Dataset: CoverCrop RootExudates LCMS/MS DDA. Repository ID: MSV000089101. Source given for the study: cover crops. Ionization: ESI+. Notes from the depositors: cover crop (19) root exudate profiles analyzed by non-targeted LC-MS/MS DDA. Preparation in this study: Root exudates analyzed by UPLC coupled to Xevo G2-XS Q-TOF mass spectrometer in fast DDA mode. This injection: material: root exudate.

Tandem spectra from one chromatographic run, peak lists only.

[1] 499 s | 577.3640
541.365 999
542.365 300
559.374 166
430.330 66
531.383 62
560.379 57
542.390 56
458.322 49
412.327 41

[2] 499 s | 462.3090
154.087 999
426.321 867
172.098 779
444.332 607
137.059 573
427.330 309
154.094 283
445.338 275
462.310 263
136.076 260
142.086 229
445.276 225
155.071 215
304.153 210
344.290 199
350.220 195
133.097 168
190.114 160
259.168 153
370.162 141
137.101 138
291.196 138

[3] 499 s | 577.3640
541.365 999
542.367 317
559.379 114
560.378 58
150.057 51
261.258 46
414.341 41

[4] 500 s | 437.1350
281.082 999
237.092 256
282.093 253
281.096 246
121.027 195
123.046 140
121.067 124
282.080 82
355.149 64
325.275 63
227.183 58
238.108 51
419.155 50
290.229 49
346.214 49
305.241 45
373.150 45
373.318 43
305.218 42

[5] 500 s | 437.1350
281.079 999
282.088 255
121.032 248
237.092 232
237.104 191
419.150 122
238.097 116
121.036 94
349.144 89
218.095 77
123.040 69
121.064 63
187.150 57
337.836 56
373.148 56
122.110 54
165.059 54
171.089 50
374.161 49
117.070 48
169.072 48
280.118 46

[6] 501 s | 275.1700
261.155 999
91.059 904
107.090 617
131.090 511
105.075 403
234.141 331
133.103 320
275.166 313
117.071 307
119.093 307
143.084 257
165.077 240
95.088 240
119.086 220
105.068 218
204.098 215
175.110 207
145.104 205
155.093 200
170.093 187
169.104 177
95.077 154

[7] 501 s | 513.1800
226.068 999
281.078 830
226.060 569
375.135 450
139.023 424
135.084 387
114.092 382
376.131 333
472.265 327
331.143 321
389.844 315
309.242 309
432.272 309
497.251 279
243.182 273
334.224 273
481.326 261
326.112 255
96.046 249
255.104 249
414.265 249
136.096 243

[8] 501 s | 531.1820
419.152 999
375.122 696
281.087 526
281.076 304
135.077 284
391.164 258
420.155 225
281.101 215
315.227 192
135.092 189
95.093 166
144.093 156
263.140 146
282.094 145
230.149 143
147.077 130
138.103 125
430.188 123
287.141 118
161.058 115
377.140 113
301.234 110

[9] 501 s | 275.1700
133.101 999
91.055 907
93.072 815
105.073 660
261.151 579
117.068 379
93.077 353
159.107 350
145.097 344
105.068 317
205.091 287
174.048 276
105.034 270
246.130 266
135.079 256
201.074 253
130.073 241
183.120 241
202.084 235
261.142 235
145.107 230
79.052 224

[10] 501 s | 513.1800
226.062 999
375.126 692
281.079 582
349.131 530
139.022 519
159.088 424
126.004 368
207.069 329
281.094 306
376.137 251
125.108 246
295.128 246
126.013 234
274.068 229
285.969 229
446.691 229
317.142 223
208.109 218
334.216 212
207.006 207
363.095 201
454.270 201

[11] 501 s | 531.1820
281.084 999
485.290 561
154.133 525
282.082 516
419.139 509
419.159 495
382.685 481
449.221 394
150.093 357
243.107 357
379.131 343
231.114 335
401.139 321
282.095 300
375.133 295
207.063 292
361.188 292
491.268 277
484.278 270
250.125 262
379.152 262
419.122 262

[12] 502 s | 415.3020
340.286 999
296.295 176
341.288 155
177.099 95
294.286 61
119.084 55
294.273 45
160.073 42
341.303 41

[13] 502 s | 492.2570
351.183 999
323.185 595
319.153 547
291.163 403
352.190 312
291.150 236
355.209 222
259.134 167
292.165 154
235.135 144
383.205 129
231.143 115
319.170 95
320.161 74
263.164 71
263.173 71
295.201 66
279.347 63
273.149 59
337.221 55
443.230 55
154.093 51

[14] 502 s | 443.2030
259.136 999
291.161 642
273.147 609
203.143 536
213.125 370
231.136 345
323.189 337
245.165 331
319.155 330
236.185 293
231.151 287
235.140 286
263.171 241
241.121 240
235.169 187
212.125 181
402.175 173
263.160 167
403.257 144
411.109 125
351.184 117
121.102 115

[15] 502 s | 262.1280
246.132 999
106.064 651
163.136 527
120.086 434
160.122 378
218.093 348
232.107 345
119.091 342
147.118 309
191.077 309
123.083 288
220.121 282
232.126 278
81.066 266
164.141 266
220.112 255
227.096 233
235.138 221
121.100 212
205.108 201
130.085 195
158.108 195

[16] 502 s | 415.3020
340.285 999
296.295 439
177.101 177
341.290 128
160.071 101
415.306 68
294.282 68
297.299 64
112.055 54
308.259 45

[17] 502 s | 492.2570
351.181 999
319.155 735
291.159 353
259.136 282
355.215 187
323.191 175
352.189 173
432.227 92
273.153 74
263.160 72
415.228 66
231.137 61
324.178 53
368.208 52
383.195 49
475.231 44
263.174 43
292.169 42
443.234 42
352.173 41
383.210 40

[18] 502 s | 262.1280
176.144 999
247.135 959
232.113 714
163.143 560
203.146 536
246.129 501
163.134 491
107.088 430
175.060 377
221.126 369
164.153 357
105.073 353
234.138 331
165.082 324
106.064 304
147.119 298
117.082 291
262.128 284
105.067 282
218.191 278
246.141 271
233.138 266

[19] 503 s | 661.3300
265.112 999
471.166 583
627.209 256
215.091 239
207.066 144
541.180 124
383.080 95
413.111 91
541.164 87
413.130 77
455.240 75
489.223 74
633.320 72
453.168 63
627.246 63
618.319 62
423.047 60
135.057 59
475.235 58
511.229 55
314.125 54
215.099 53

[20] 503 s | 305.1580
223.107 999
113.035 916
141.030 887
113.042 324
180.105 163
203.126 160
276.181 135
83.084 120
224.119 117
275.101 95
193.128 86
195.108 84
189.135 77
208.106 77
178.165 66
166.876 59
103.063 54
164.152 54
196.118 54
185.128 52
99.086 50
162.125 48

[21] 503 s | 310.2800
228.233 999
229.234 88
109.107 66
95.085 63
153.061 58
107.087 51
269.195 49

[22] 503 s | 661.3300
265.109 999
471.165 583
215.095 278
627.234 243
627.211 190
266.113 163
232.065 113
488.143 112
207.069 104
572.768 90
627.194 80
230.058 78
472.162 77
413.122 73
541.180 72
335.116 67
628.217 64
229.049 64
230.067 53
230.050 53
429.246 53
309.149 51

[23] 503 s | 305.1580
113.037 999
141.032 704
223.101 426
305.162 243
223.118 243
205.194 111
231.112 99
157.044 96
196.101 94
227.154 88
70.029 81
114.020 81
148.073 78
173.148 76
234.225 76
129.071 72
137.124 70
264.131 70
205.080 65
195.110 63
224.114 60
262.199 57

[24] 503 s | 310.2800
228.236 999
229.238 97
269.207 69
109.106 62

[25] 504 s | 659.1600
229.048 999
265.108 523
207.064 124
471.166 106
207.074 84
230.053 44
171.005 42

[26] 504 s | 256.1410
214.126 999
200.106 681
226.122 298
208.115 134
212.103 119
182.107 99
227.126 93
226.132 93
186.089 89
223.134 87
107.085 77
241.089 75
171.107 74
223.148 72
107.093 70
105.038 67
228.142 67
123.118 65
238.162 63
241.143 62
241.159 59
184.110 52

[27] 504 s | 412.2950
320.259 999
297.040 552
72.083 364
189.057 242
321.263 184
149.028 163
91.055 143
300.197 138
355.090 103
149.021 92
207.064 68
356.093 51
355.074 51
281.056 42

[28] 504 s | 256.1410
214.124 999
200.108 686
226.125 384
212.111 158
109.103 121
228.085 108
241.087 104
186.135 97
238.160 92
215.133 89
184.110 88
158.094 80
241.107 80
186.091 78
137.136 76
95.088 76
171.119 72
227.141 68
187.109 67
200.140 64
173.137 62
213.154 59

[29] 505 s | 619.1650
207.066 999
149.024 982
355.081 142
189.055 109
561.131 83
561.151 69
208.072 67
247.098 67
150.027 63
339.085 57
562.148 44

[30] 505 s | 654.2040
207.067 999
265.108 551
619.182 378
413.124 312
471.169 202
149.024 142
620.181 107
561.145 81
355.085 71
414.130 57
620.207 56
208.067 45
149.034 45

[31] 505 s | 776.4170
410.171 999
525.235 544
247.108 200
411.174 175
526.237 79
116.072 78
392.163 59
146.061 49
382.178 49

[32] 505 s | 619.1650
207.066 999
149.023 942
561.142 156
355.085 146
189.056 129
247.098 109
413.122 60
355.073 52
339.088 44
208.071 43

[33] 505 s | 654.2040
207.066 999
265.108 593
619.182 424
413.125 340
149.024 228
471.166 183
620.187 126
355.086 96
266.113 70
208.073 66
561.137 63
472.169 50

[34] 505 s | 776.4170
410.171 999
525.234 485
411.175 186
247.108 184
526.239 112
116.071 64
146.061 60
392.161 59
776.424 52

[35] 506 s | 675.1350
436.158 999
608.340 901
159.123 803
363.247 770
245.055 753
324.177 753
658.172 704
85.067 672
121.065 672
579.811 672
406.190 639
309.166 606
535.291 606
631.372 606
240.124 573
588.747 557
431.188 524
657.172 508
587.330 492
222.105 459
557.337 459
425.263 442

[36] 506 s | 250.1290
221.120 999
235.135 648
222.126 245
220.115 129
222.136 76

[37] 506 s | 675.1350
675.135 999
474.099 134
267.185 109
455.226 102
230.090 98
177.090 96
133.083 89
337.174 87
118.070 83
190.070 82
529.331 76
587.421 76
400.174 74
626.000 74
259.149 72
449.162 71
227.134 69
234.262 69
553.328 69
567.323 61
355.086 58
390.956 58

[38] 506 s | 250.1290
221.119 999
235.136 808
222.126 273
221.132 160
236.140 103
220.112 100
234.126 55

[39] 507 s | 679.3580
247.109 999
428.181 431
146.058 206
146.069 150
428.196 125
224.203 122
248.115 111
219.118 106
248.128 93
309.113 90
429.198 82
397.247 78
252.195 76
265.115 67
283.132 48
263.120 45
429.181 45
383.161 45
120.082 42

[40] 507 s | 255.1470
238.162 999
199.138 883
95.088 810
93.073 779
135.118 774
200.103 757
69.072 713
212.142 675
200.114 645
107.084 639
81.072 554
123.116 547
240.144 544
109.101 500
214.119 493
171.103 426
184.113 396
205.195 396
91.060 372
70.078 341
199.085 317
128.068 305

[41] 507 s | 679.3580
247.108 999
428.183 460
146.062 358
679.355 218
224.202 145
219.114 110
265.117 85
417.067 70
283.129 69
625.226 63
429.183 56
309.121 56
248.113 55
120.084 51
367.168 49
411.162 46
396.195 46
602.326 46
643.230 45
437.217 44
252.195 42
476.240 41

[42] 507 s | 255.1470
241.097 999
200.112 954
171.105 762
214.130 748
91.056 682
184.113 606
238.159 489
93.071 456
130.080 456
205.197 413
177.083 387
107.083 373
149.133 357
95.086 354
214.116 341
147.122 327
212.109 321
135.126 317
200.100 275
241.080 246
109.104 236
118.072 236

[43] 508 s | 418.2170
203.108 999
277.144 501
263.129 357
235.133 234
231.102 229
175.112 200
249.152 152
281.179 102
235.144 79
278.147 67
204.109 59
204.118 56
147.120 44

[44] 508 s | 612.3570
133.090 999
595.368 720
177.116 437
89.058 422
269.159 420
121.066 412
270.158 396
612.354 388
571.799 384
89.064 339
105.068 319
299.167 316
175.102 303
177.107 299
131.089 285
596.352 251
131.072 231
492.279 226
269.147 224
225.136 218
491.277 215
121.074 211

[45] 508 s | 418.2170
203.107 999
277.144 642
263.128 539
235.135 302
249.150 221
231.103 221
175.112 187
281.175 100
278.146 93
264.134 90
204.110 72
147.118 57
281.186 54

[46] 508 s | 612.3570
121.067 999
177.113 967
340.189 857
133.085 833
133.091 813
114.097 755
357.854 509
354.182 492
323.132 483
569.383 475
608.003 475
380.245 458
55.050 416
385.225 416
407.222 416
270.164 399
257.052 390
568.322 365
119.049 356
221.149 356
271.163 356
105.082 348

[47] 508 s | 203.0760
142.078 999
119.088 722
105.069 641
141.071 577
91.055 488
117.069 384
145.064 338
127.058 207
115.054 204
129.067 197
160.087 196
115.061 181
147.079 175
103.054 159
129.076 157
185.096 153
175.115 142
147.115 137
128.066 137
133.103 134
159.089 134
157.101 131

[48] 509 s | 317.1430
95.088 999
215.158 822
277.167 636
99.034 468
163.113 411
217.184 411
169.103 383
225.197 365
277.147 365
158.086 355
190.098 346
249.854 346
231.088 327
132.063 309
128.070 271
260.228 271
137.099 262
273.227 262
149.119 252
258.198 252
300.186 252
111.049 243

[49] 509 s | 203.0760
142.079 999
91.055 837
119.088 696
129.069 480
105.067 446
141.070 438
128.064 432
105.074 351
145.072 288
115.056 255
203.079 225
117.068 221
160.094 220
145.063 208
117.074 187
159.083 170
132.092 166
143.082 144
107.084 143
106.078 135
161.100 132
147.117 131

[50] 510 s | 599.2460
311.126 999
117.091 130
312.137 88

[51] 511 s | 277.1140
175.113 999
147.118 693
119.086 613
203.110 534
131.085 458
157.102 454
105.072 420
142.078 320
129.073 271
120.090 232
175.080 207
160.093 198
185.098 187
157.069 174
175.129 172
139.077 148
263.173 144
143.088 142
201.049 142
105.080 140
133.066 140
133.100 134

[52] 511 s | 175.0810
119.087 999
145.064 943
91.056 853
142.077 684
117.070 682
141.070 578
160.089 548
103.057 415
115.055 415
105.075 365
159.085 305
105.069 304
79.056 293
146.073 292
77.041 286
159.076 259
147.115 223
129.068 183
160.096 172
131.047 143
129.078 140
121.063 119

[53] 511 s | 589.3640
553.364 999
554.367 294
571.374 104
543.408 58
543.380 46

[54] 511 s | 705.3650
537.123 999

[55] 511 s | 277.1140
157.102 999
119.089 605
203.108 599
175.117 540
142.081 511
119.082 430
147.116 424
175.109 352
175.075 332
105.074 277
131.086 262
133.104 239
129.073 227
160.089 227
131.094 218
161.060 213
147.086 209
176.116 193
185.098 160
105.068 134
147.129 133
115.058 112

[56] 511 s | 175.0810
145.066 999
105.071 802
119.085 720
91.054 680
142.079 655
141.071 589
115.056 536
117.069 483
159.081 342
160.089 292
103.055 247
146.071 245
128.061 235
129.071 162
127.054 161
131.048 160
131.086 157
79.055 151
121.104 145
91.047 132
135.090 127
157.100 122

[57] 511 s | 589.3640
553.365 999
554.366 353
572.383 106
543.383 88
410.335 53
150.063 49
470.326 47
321.205 45
305.019 43
397.186 43
471.333 42
424.313 41
170.095 41
177.113 41

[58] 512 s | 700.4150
133.087 999
177.115 953
269.156 914
683.408 745
121.064 646
423.202 436
700.416 286
89.062 259
265.170 253
105.071 250
684.402 236
131.088 219
683.379 202
89.066 201
251.149 159
89.056 151
255.160 142
225.122 142
435.754 137
175.095 136
596.319 133
175.112 130

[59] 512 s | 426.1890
138.068 999
110.034 406
212.094 312
211.093 223
305.117 223
110.039 212
124.042 208
123.039 203
139.070 186
210.083 151
331.145 146
99.048 141
123.047 141
327.246 134
239.129 131
227.105 126
277.094 126
282.157 121
209.086 117
305.103 111
133.864 109
323.166 109

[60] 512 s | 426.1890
138.067 999
297.239 194
139.067 159
137.059 130
123.042 128
245.098 117
344.124 113
142.067 111
309.111 111
210.079 109
219.152 108
97.100 106
237.110 100
211.090 98
238.122 91
139.073 90
136.922 89
111.032 85
110.030 81
210.088 81
212.098 81
326.177 81
